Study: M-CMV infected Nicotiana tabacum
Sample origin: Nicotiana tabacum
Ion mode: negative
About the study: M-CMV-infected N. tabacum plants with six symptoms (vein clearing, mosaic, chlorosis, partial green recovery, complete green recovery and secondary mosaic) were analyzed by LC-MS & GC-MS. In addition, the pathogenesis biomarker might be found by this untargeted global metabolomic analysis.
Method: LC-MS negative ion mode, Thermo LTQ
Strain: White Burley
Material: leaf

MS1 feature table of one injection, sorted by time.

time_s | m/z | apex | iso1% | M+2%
242 | 543.1 | 1.4e4 | - | -
242 | 256.2 | 1.4e4 | 20 | -
242 | 371.4 | 1.4e4 | 25 | -
244 | 242.1 | 8.6e4 | 15 | 3
249 | 325.3 | 3.0e4 | 22 | -
250 | 158.1 | 2.5e6 | 8 | 1
250 | 805.4 | 9.8e4 | 41 | 13
250 | 157.3 | 4.0e5 | - | -
250 | 449.2 | 2.5e4 | 21 | 9
251 | 327.3 | 1.5e6 | 17 | 3
251 | 655.0 | 6.7e4 | 35 | -
251 | 156.3 | 6.7e4 | - | -
251 | 92.9 | 4.5e4 | - | -
251 | 341.0 | 2.6e4 | 22 | -
251 | 654.3 | 1.7e4 | - | -
251 | 349.2 | 1.3e4 | 23 | -
251 | 155.2 | 1.4e4 | - | -
252 | 92.4 | 1.4e4 | - | -
252 | 323.2 | 1.1e4 | - | -
256 | 327.3 | 9.9e4 | 19 | -
256 | 341.1 | 2.9e4 | 22 | 6
258 | 329.3 | 1.2e4 | 31 | -
259 | 324.3 | 1.6e4 | - | -
264 | 329.3 | 9.1e5 | 19 | 3
264 | 660.1 | 1.3e4 | 30 | 8
266 | 803.4 | 1.3e5 | 45 | 12
267 | 327.3 | 1.2e4 | - | -
267 | 309.3 | 1.2e4 | 26 | -
268 | 353.3 | 1.2e4 | 23 | -
268 | 329.3 | 7.4e4 | 21 | -
269 | 482.9 | 2.0e4 | 24 | 9
270 | 307.2 | 3.1e4 | 21 | -
271 | 456.4 | 1.5e4 | 23 | 6
272 | 311.3 | 2.2e4 | - | -
273 | 309.3 | 1.5e4 | 27 | -
273 | 307.2 | 1.5e4 | - | -
274 | 329.3 | 6.6e4 | 21 | -
274 | 325.3 | 1.9e4 | 23 | -
275 | 399.3 | 1.5e4 | 30 | 15
276 | 307.2 | 2.4e4 | 19 | -
280 | 309.3 | 3.9e4 | 20 | -
281 | 307.3 | 1.7e4 | 23 | -
283 | 157.1 | 3.6e4 | - | -
285 | 715.1 | 1.6e4 | 35 | 10
285 | 187.1 | 1.2e4 | 13 | -
286 | 293.2 | 3.0e5 | 17 | 3
286 | 587.0 | 1.3e4 | 39 | -
287 | 327.3 | 1.5e4 | - | -
288 | 309.3 | 2.1e5 | 18 | -
290 | 447.3 | 1.4e4 | 19 | -
291 | 615.0 | 3.1e4 | 40 | -
292 | 327.3 | 1.2e4 | - | -
293 | 521.4 | 1.2e4 | 31 | -
293 | 483.0 | 1.5e4 | - | -
293 | 489.2 | 1.5e4 | 34 | -
294 | 197.1 | 3.8e4 | 15 | -
294 | 550.3 | 1.6e4 | 33 | 11
294 | 325.2 | 1.7e4 | 19 | -
295 | 397.3 | 5.9e4 | 24 | 6
295 | 440.9 | 5.1e4 | 21 | 5
296 | 309.3 | 2.5e5 | 15 | -
296 | 307.3 | 4.2e4 | - | -
296 | 801.4 | 1.2e4 | 36 | 15
297 | 311.3 | 1.8e5 | 18 | -
298 | 263.3 | 1.3e4 | - | -
298 | 395.3 | 1.1e4 | - | -
299 | 265.2 | 4.5e4 | 16 | -
299 | 190.3 | 9.0e5 | 11 | 1
299 | 189.5 | 2.4e5 | - | -
299 | 226.3 | 1.1e4 | - | -
300 | 291.3 | 3.1e5 | 18 | -
300 | 311.3 | 2.4e5 | 20 | -
300 | 307.2 | 1.5e4 | 30 | -
300 | 323.3 | 6.6e4 | 20 | -
301 | 171.1 | 2.3e4 | - | -
301 | 327.2 | 2.7e4 | 21 | -
302 | 505.5 | 1.5e4 | 30 | 19
303 | 337.2 | 1.5e4 | - | -
303 | 428.7 | 1.0e4 | - | -
303 | 309.4 | 1.6e5 | 25 | -
303 | 491.4 | 6.8e4 | 29 | 7
303 | 307.4 | 6.3e4 | - | -
303 | 365.3 | 2.0e4 | 28 | -
303 | 325.3 | 1.4e4 | - | -
303 | 277.2 | 1.8e4 | 18 | 27
304 | 381.3 | 1.1e4 | 17 | -
305 | 380.4 | 2.1e4 | - | -
305 | 447.3 | 1.8e4 | 30 | -
305 | 183.1 | 1.2e4 | - | -
305 | 482.9 | 1.2e4 | - | -
306 | 267.3 | 2.7e4 | 17 | -
306 | 593.4 | 1.1e4 | 34 | -
306 | 285.2 | 1.3e4 | - | -
306 | 545.3 | 1.0e4 | 36 | 22
307 | 365.2 | 3.4e4 | 24 | -
307 | 397.0 | 1.6e4 | - | -
307 | 383.1 | 6.7e4 | 24 | -
307 | 269.3 | 3.4e4 | - | -
307 | 321.3 | 1.7e4 | - | -
307 | 501.3 | 1.6e4 | 22 | -
